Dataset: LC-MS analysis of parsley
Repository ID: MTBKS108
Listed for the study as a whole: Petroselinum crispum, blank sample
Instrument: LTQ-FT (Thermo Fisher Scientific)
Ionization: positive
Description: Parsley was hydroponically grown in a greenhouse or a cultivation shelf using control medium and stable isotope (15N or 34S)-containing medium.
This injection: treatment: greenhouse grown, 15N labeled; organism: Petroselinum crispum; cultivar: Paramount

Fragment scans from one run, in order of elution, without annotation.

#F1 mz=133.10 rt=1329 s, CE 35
strong (>30%): 86.99

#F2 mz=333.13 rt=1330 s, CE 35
strong (>30%): 315.12
medium (5-30%): 170.97 153.06

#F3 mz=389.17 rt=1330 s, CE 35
strong (>30%): 371.08 207.10 189.20
medium (5-30%): 354.09 345.17 327.71 326.21 309.52 255.11 182.91

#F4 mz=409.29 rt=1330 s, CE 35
strong (>30%): 391.06 373.20 365.26 362.96 322.78 279.28 269.86
medium (5-30%): 379.07 201.07 199.27

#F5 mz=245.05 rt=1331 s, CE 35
strong (>30%): 227.10
medium (5-30%): 226.35 217.06 209.11 203.12 201.04 199.08 189.22 187.15 185.21

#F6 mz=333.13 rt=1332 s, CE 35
strong (>30%): 315.18
medium (5-30%): 171.08 153.00

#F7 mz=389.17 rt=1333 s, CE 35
strong (>30%): 371.13 207.13 189.01
medium (5-30%): 361.10 342.76 315.63 287.15 222.84 182.92 132.92

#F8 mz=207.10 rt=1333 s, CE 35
strong (>30%): 189.03 151.00
medium (5-30%): 160.98 146.91 145.10 132.96 88.95
weak (<5%): 177.01 171.07 128.98

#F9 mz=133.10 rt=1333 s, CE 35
strong (>30%): 86.94

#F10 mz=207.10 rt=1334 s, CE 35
strong (>30%): 189.09 151.07
medium (5-30%): 170.99 160.96 146.91 144.98 132.96 88.99
weak (<5%): 178.96

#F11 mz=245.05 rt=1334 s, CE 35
strong (>30%): 227.21 199.09
medium (5-30%): 226.48 217.12 215.08 209.09 203.09 200.97 185.13 179.22

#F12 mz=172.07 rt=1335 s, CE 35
strong (>30%): 154.12 130.93
medium (5-30%): 154.93 144.13 127.63 125.94 116.09 111.97 90.11 89.23
